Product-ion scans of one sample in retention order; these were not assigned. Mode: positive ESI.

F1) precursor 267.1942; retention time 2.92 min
pico 58.066 intens. 28
pico 59.073 intens. 17
pico 81.070 intens. 18
pico 95.086 intens. 25
pico 97.065 intens. 21
pico 107.086 intens. 17
pico 109.065 intens. 18
pico 109.101 intens. 23
pico 117.070 intens. 20
pico 121.101 intens. 17
pico 123.081 intens. 25
pico 137.097 intens. 15
pico 209.118 intens. 16
pico 267.193 intens. 100

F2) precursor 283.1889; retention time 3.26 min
pico 58.066 intens. 15
pico 69.070 intens. 14
pico 81.070 intens. 16
pico 95.086 intens. 14
pico 97.065 intens. 20
pico 109.065 intens. 13
pico 109.101 intens. 17
pico 111.081 intens. 18
pico 121.101 intens. 22
pico 123.081 intens. 23
pico 126.128 intens. 16
pico 135.117 intens. 14
pico 169.134 intens. 15
pico 283.188 intens. 100

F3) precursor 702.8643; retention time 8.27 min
pico 69.089 intens. 5
pico 90.977 intens. 65
pico 120.880 intens. 5
pico 158.964 intens. 66
pico 164.803 intens. 5
pico 167.824 intens. 5
pico 192.985 intens. 6
pico 226.952 intens. 100
pico 362.928 intens. 8

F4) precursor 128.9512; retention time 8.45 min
pico 77.999 intens. 15
pico 86.007 intens. 7
pico 87.004 intens. 100
pico 88.953 intens. 6
pico 96.009 intens. 10
pico 110.020 intens. 3
pico 111.969 intens. 4
pico 113.964 intens. 61

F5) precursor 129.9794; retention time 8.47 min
pico 77.999 intens. 16
pico 86.007 intens. 4
pico 87.004 intens. 100
pico 88.004 intens. 25
pico 88.023 intens. 4
pico 88.953 intens. 6
pico 96.009 intens. 9
pico 97.010 intens. 12
pico 99.014 intens. 3
pico 111.969 intens. 3
pico 113.964 intens. 64
pico 115.964 intens. 8

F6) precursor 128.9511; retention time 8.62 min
pico 74.097 intens. 2
pico 77.999 intens. 9
pico 84.045 intens. 2
pico 84.081 intens. 3
pico 86.007 intens. 5
pico 87.004 intens. 100
pico 87.055 intens. 3
pico 88.953 intens. 7
pico 96.009 intens. 8
pico 100.024 intens. 2
pico 111.969 intens. 3
pico 113.964 intens. 52

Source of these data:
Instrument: Q Exactive
Sample: run type: blank
Project: U19 T1000 Serum Untargeted Metabolomics
